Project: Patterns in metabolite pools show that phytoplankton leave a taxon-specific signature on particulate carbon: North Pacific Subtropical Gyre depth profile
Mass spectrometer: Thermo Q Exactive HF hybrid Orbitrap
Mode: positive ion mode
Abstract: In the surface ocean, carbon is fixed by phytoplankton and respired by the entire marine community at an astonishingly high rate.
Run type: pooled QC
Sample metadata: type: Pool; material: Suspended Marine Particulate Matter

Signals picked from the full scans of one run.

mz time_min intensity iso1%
445.121 0.15 1.3e5 -
174.954 0.15 7.0e4 -
122.060 0.15 4.4e4 -
159.113 0.15 3.9e4 -
153.055 0.15 2.4e4 -
128.118 0.16 3.2e5 -
172.957 0.16 2.2e5 -
144.113 0.16 1.5e5 -
99.045 0.16 7.2e4 -
110.061 0.16 6.2e4 -
175.072 0.16 4.8e4 -
161.056 0.16 3.9e4 -
132.077 0.16 3.6e4 -
137.071 0.16 3.3e4 -
115.123 0.16 2.9e4 -
113.060 0.16 1.3e5 -
160.971 0.16 4.4e4 -
93.022 0.17 1.3e5 -
95.019 0.17 4.7e4 -
102.067 0.17 4.4e4 -
117.022 0.17 2.6e4 -
147.080 0.17 2.5e4 -
91.055 0.18 2.9e5 8
97.065 0.18 2.0e5 -
113.097 0.18 1.4e5 -
112.076 0.18 8.1e4 -
116.107 0.18 6.5e4 -
109.065 0.18 5.8e4 -
169.141 0.18 3.8e4 -
157.061 0.18 2.5e4 -
143.107 0.18 1.7e5 -
129.091 0.18 1.5e5 -
127.076 0.18 9.6e4 -
171.138 0.18 8.6e4 -
123.044 0.18 4.3e4 -
133.065 0.18 4.1e4 -
177.164 0.18 3.4e4 -
135.092 0.18 2.9e4 -
136.076 0.18 2.4e4 -
195.175 0.18 2.4e4 -
99.081 0.19 1.9e5 -
127.112 0.19 1.4e5 -
139.112 0.19 1.3e5 -
137.060 0.19 5.6e4 -
141.128 0.19 4.3e4 -
162.969 0.19 4.1e4 -
142.159 0.19 4.0e4 -
183.081 0.19 3.5e4 -
139.039 0.19 2.3e4 -
111.081 0.20 1.4e5 -
135.044 0.20 4.1e4 -
137.133 0.20 3.2e4 -
149.096 0.20 2.6e4 -
125.096 0.20 1.9e5 -
128.107 0.20 1.4e5 -
107.086 0.20 1.1e5 -
184.076 0.20 8.5e4 -
173.092 0.20 5.3e4 -
135.081 0.20 4.5e4 -
171.077 0.20 4.0e4 -
165.091 0.20 3.0e4 -
171.102 0.20 3.0e4 -
144.102 0.20 2.9e4 -
213.135 0.20 2.8e4 -
177.128 0.20 2.5e4 -
172.108 0.21 1.7e5 -
155.082 0.21 9.3e4 -
128.082 0.21 9.3e4 -
114.055 0.21 7.3e4 -
170.129 0.21 4.8e4 -
143.045 0.21 3.6e4 -
203.143 0.21 2.7e4 -
181.159 0.21 2.4e4 -
200.103 0.21 2.4e4 -
129.122 0.21 2.4e4 -
170.093 0.21 1.7e5 -
100.113 0.21 1.0e5 -
157.123 0.21 1.0e5 -
136.062 0.21 9.2e4 -
125.060 0.21 6.2e4 -
185.140 0.21 5.7e4 -
154.134 0.21 5.0e4 -
185.104 0.21 3.9e4 -
238.130 0.21 3.6e4 -
98.097 0.21 3.3e4 -
95.086 0.22 1.8e5 -
98.061 0.22 1.2e5 -
123.117 0.22 7.4e4 -
135.117 0.22 5.0e4 -
149.133 0.22 2.9e4 -
155.143 0.22 2.8e4 -
175.112 0.22 2.6e4 -
116.071 0.23 2.8e5 -
107.071 0.23 1.7e5 -
134.045 0.23 1.0e5 -
118.050 0.23 1.0e5 -
141.091 0.23 9.8e4 -
188.103 0.23 7.7e4 -
93.070 0.23 5.7e4 -
117.103 0.23 5.5e4 -
118.087 0.23 4.5e4 -
197.154 0.23 3.5e4 -
142.134 0.23 2.8e4 -
193.159 0.23 2.8e4 -
134.081 0.23 2.5e4 -
169.097 0.23 2.3e4 -
199.170 0.23 1.4e5 -
111.117 0.23 8.6e4 -
106.050 0.23 5.8e4 -
116.017 0.23 4.3e4 -
90.056 0.23 3.6e4 -
112.018 0.23 2.8e4 -
95.069 0.23 2.7e4 -
520.140 0.23 2.5e4 -
208.156 0.23 2.3e4 -
153.128 0.24 7.7e4 -
215.164 0.24 2.5e4 -
155.107 0.24 6.3e4 -
151.112 0.24 6.2e4 -
156.113 0.24 5.5e4 -
133.101 0.24 4.6e4 -
142.123 0.24 4.3e4 -
143.070 0.24 3.0e4 -
201.135 0.24 2.4e4 -
123.081 0.25 4.0e4 -
136.062 0.26 9.6e4 -
144.138 0.26 3.9e4 -
183.175 0.26 2.4e4 -
161.096 0.26 8.2e4 -
139.076 0.26 7.3e4 -
235.170 0.26 6.8e4 -
213.983 0.26 2.7e4 -
155.991 0.26 2.6e4 -
138.103 0.27 1.6e5 -
169.123 0.27 5.3e4 -
179.064 0.27 2.4e4 -
153.091 0.27 6.6e4 -
134.064 0.27 2.7e4 -
108.081 0.27 2.7e4 -
142.086 0.27 2.5e4 -
158.154 0.28 2.3e5 -
199.988 0.28 9.5e4 -
167.107 0.28 5.9e4 -
137.096 0.28 4.2e4 -
185.115 0.28 2.1e5 -
194.118 0.28 1.4e5 -
152.118 0.28 1.3e5 -
156.077 0.28 1.2e5 -
130.098 0.28 1.1e5 -
183.124 0.28 1.0e5 -
144.077 0.28 1.0e5 -
168.113 0.28 9.3e4 -
160.108 0.28 8.6e4 -
127.106 0.28 7.9e4 -
142.061 0.28 6.3e4 -
182.093 0.28 4.7e4 -
141.114 0.28 4.5e4 -
146.129 0.28 4.4e4 -
206.140 0.28 3.8e4 -
190.119 0.28 3.6e4 -
157.109 0.28 3.5e4 -
204.139 0.28 3.0e4 -
196.108 0.28 2.3e4 -
151.098 0.29 5.0e4 -
98.985 0.30 5.6e4 -
157.086 0.30 3.8e4 -
116.002 0.30 2.6e4 -
145.035 0.30 4.4e4 -
149.060 0.30 3.5e4 -
195.138 0.30 3.0e4 -
139.098 0.31 1.8e5 -
99.092 0.31 1.8e5 -
130.061 0.31 7.2e4 -
171.124 0.31 3.4e4 -
167.129 0.31 1.7e5 -
186.088 0.31 9.3e4 -
167.070 0.31 2.6e4 -
171.102 0.31 2.5e4 -
105.034 0.32 2.9e4 -
208.191 0.32 2.8e4 -
137.988 0.32 2.5e4 -
183.102 0.32 2.5e4 -
217.107 0.33 3.4e4 -
172.170 0.33 2.8e4 -
98.513 0.33 2.0e5 -
139.982 0.33 4.5e4 -
251.164 0.33 3.1e4 -
130.069 0.34 2.4e4 -
204.098 0.35 2.6e4 -
177.091 0.35 2.4e4 -
163.148 0.35 2.3e4 -
130.087 0.35 5.8e4 -
155.994 0.35 4.8e4 -
167.143 0.35 3.8e4 -
200.147 0.35 2.9e4 -
241.216 0.35 2.8e4 -
141.047 0.35 2.3e4 -
144.113 0.36 1.7e5 -
116.082 0.36 1.2e5 -
143.082 0.36 1.1e5 -
169.145 0.36 1.1e5 -
112.095 0.36 7.2e4 -
177.055 0.36 3.2e4 -
119.082 0.36 3.5e5 -
114.067 0.36 3.5e5 -
117.066 0.36 3.2e5 -
110.020 0.36 2.6e5 -
113.108 0.36 2.5e5 -
100.087 0.36 2.5e5 -
115.087 0.36 2.0e5 -
102.055 0.36 1.5e5 -
129.103 0.36 1.4e5 -
158.093 0.36 1.3e5 -
165.114 0.36 1.2e5 -
145.097 0.36 1.2e5 -
181.109 0.36 8.2e4 -
130.134 0.36 8.2e4 -
185.154 0.36 7.3e4 -
140.118 0.36 6.9e4 -
184.108 0.36 5.6e4 -
209.154 0.36 5.2e4 -
151.098 0.36 5.0e4 -
186.124 0.36 3.8e4 -
176.103 0.36 3.8e4 -
158.129 0.36 2.7e4 -
149.056 0.36 2.4e4 -
152.995 0.37 6.4e4 -
199.119 0.37 4.1e4 -
211.170 0.37 2.9e4 -
171.102 0.38 2.6e4 -
198.124 0.38 2.7e4 -
249.185 0.39 7.2e4 -
227.201 0.39 2.9e4 -
148.061 0.40 3.1e4 -
131.118 0.40 2.2e4 -
339.069 0.41 3.4e4 -
131.045 0.41 5.2e4 -
213.185 0.41 3.6e4 -
214.900 0.41 2.8e4 -
160.072 0.42 2.5e4 -
372.101 0.42 2.5e4 -
271.227 0.42 2.5e4 -
436.343 0.42 2.5e4 -
159.157 0.42 2.4e4 -
354.994 0.42 2.2e4 -
136.062 0.43 7.9e4 -
151.076 0.43 3.2e4 -
181.122 0.44 3.4e4 -
195.102 0.44 2.6e4 -
294.000 0.44 3.6e4 -
216.096 0.45 1.2e5 -
149.092 0.45 5.6e4 -
146.093 0.45 5.6e4 -
171.101 0.45 2.8e4 -
132.113 0.45 2.8e4 -
163.072 0.45 9.3e4 -
213.284 0.45 3.0e4 -
110.522 0.45 2.6e4 -
187.119 0.45 2.5e4 -
174.124 0.46 6.5e4 -
127.087 0.47 2.9e5 7
133.061 0.47 1.3e5 -
104.071 0.47 1.0e5 -
132.066 0.47 8.2e4 -
91.051 0.47 5.5e4 -
177.087 0.47 3.8e4 -
137.108 0.47 3.7e4 -
121.076 0.47 3.1e4 -
134.081 0.47 2.2e4 -
211.119 0.47 4.4e4 -
202.083 0.47 2.7e4 -
133.097 0.48 1.8e5 -
96.081 0.48 9.9e4 -
120.066 0.48 2.7e4 -
181.086 0.48 2.3e4 -
157.097 0.48 7.4e4 -
159.077 0.48 5.5e4 -
125.964 0.48 4.8e4 -
138.480 0.48 4.4e4 -
172.072 0.48 3.6e4 -
169.086 0.49 2.9e4 -
167.999 0.49 2.3e4 -
120.024 0.50 1.8e5 -
143.040 0.50 1.6e5 -
158.003 0.50 9.5e4 -
126.972 0.50 7.8e4 -
130.008 0.50 6.9e4 -
248.051 0.50 5.4e4 -
148.019 0.50 4.2e4 -
102.014 0.50 4.2e4 -
216.096 0.50 1.3e5 -
195.088 0.50 1.0e5 -
195.123 0.50 6.3e4 -
237.222 0.50 2.3e4 -
135.077 0.51 9.6e4 -
161.092 0.51 4.4e4 -
214.118 0.51 3.1e4 -
171.088 0.51 2.5e4 -
104.090 0.51 2.4e4 -
145.061 0.51 1.1e5 -
174.088 0.51 5.7e4 -
130.050 0.52 3.7e4 -
171.101 0.52 2.8e4 -
155.070 0.53 2.9e4 -
299.258 0.53 2.3e4 -
255.011 0.54 4.7e4 -
165.046 0.54 2.5e4 -
213.284 0.55 3.1e4 -
136.062 0.56 6.0e4 -
188.564 0.56 2.8e4 -
113.024 0.56 3.0e4 -
159.027 0.56 2.6e4 -
138.055 0.56 2.4e4 -
195.025 0.58 2.9e5 -
141.007 0.58 2.7e5 -
150.028 0.58 1.2e5 -
196.993 0.58 2.8e5 -
157.046 0.58 1.8e5 -
328.463 0.59 3.5e5 -
200.973 0.59 3.3e5 -
171.044 0.59 3.2e5 -
311.617 0.59 3.2e5 -
208.501 0.59 3.2e5 -
169.065 0.59 3.1e5 -
333.931 0.59 2.5e5 -
376.924 0.59 2.4e5 -
295.959 0.59 3.4e5 -
333.430 0.59 3.4e5 -
191.489 0.59 3.4e5 -
303.945 0.59 3.2e5 -
279.978 0.59 3.0e5 -
415.896 0.59 2.8e5 -
274.460 0.59 2.8e5 -
149.509 0.59 2.7e5 -
165.016 0.60 3.5e5 -
235.494 0.60 3.4e5 -
327.422 0.60 3.2e5 -
198.005 0.60 3.1e5 -
186.497 0.60 3.1e5 -
165.051 0.60 2.9e5 -
281.451 0.60 2.7e5 -
322.935 0.60 2.7e5 -
287.966 0.60 2.2e5 -
320.431 0.60 2.1e5 -
221.023 0.60 3.5e5 -
360.410 0.60 3.5e5 -
217.470 0.60 3.5e5 -
283.456 0.60 3.5e5 -
112.987 0.60 3.4e5 -
438.403 0.60 3.4e5 -
483.375 0.60 3.4e5 -
374.914 0.60 3.4e5 -
164.985 0.60 3.3e5 -
102.971 0.60 3.3e5 -
272.446 0.60 3.2e5 -
303.970 0.60 3.2e5 -
177.016 0.60 3.2e5 -
279.960 0.60 3.1e5 -
273.951 0.60 3.0e5 -
144.005 0.60 3.0e5 -
148.991 0.60 3.0e5 -
283.954 0.60 3.0e5 -
281.926 0.60 3.0e5 -
165.508 0.60 2.9e5 -
471.867 0.60 2.9e5 86
434.883 0.60 2.4e5 -
345.414 0.60 2.4e5 -
124.976 0.60 2.3e5 -
222.974 0.60 2.2e5 -
287.442 0.60 2.2e5 -
184.482 0.60 2.1e5 -
367.400 0.61 3.5e5 -
306.939 0.61 3.4e5 -
155.514 0.61 3.4e5 -
351.911 0.61 3.4e5 -
309.940 0.61 3.3e5 -
368.398 0.61 3.3e5 -
378.434 0.61 3.3e5 -
351.414 0.61 3.3e5 -
503.871 0.61 3.2e5 -
417.889 0.61 3.2e5 -
303.451 0.61 3.1e5 -
150.007 0.61 3.1e5 -
425.897 0.61 3.1e5 -
385.904 0.61 3.1e5 -
425.878 0.61 3.1e5 -
445.893 0.61 3.0e5 82
137.970 0.61 3.0e5 -
479.855 0.61 2.9e5 -
298.933 0.61 2.9e5 -
222.657 0.61 2.6e5 -
171.508 0.61 2.5e5 -
287.935 0.61 2.5e5 -
220.485 0.61 2.3e5 -
433.885 0.61 3.4e5 -
386.423 0.61 3.4e5 -
156.997 0.61 3.3e5 -
502.872 0.61 3.2e5 -
231.975 0.61 3.2e5 -
212.478 0.61 3.1e5 -
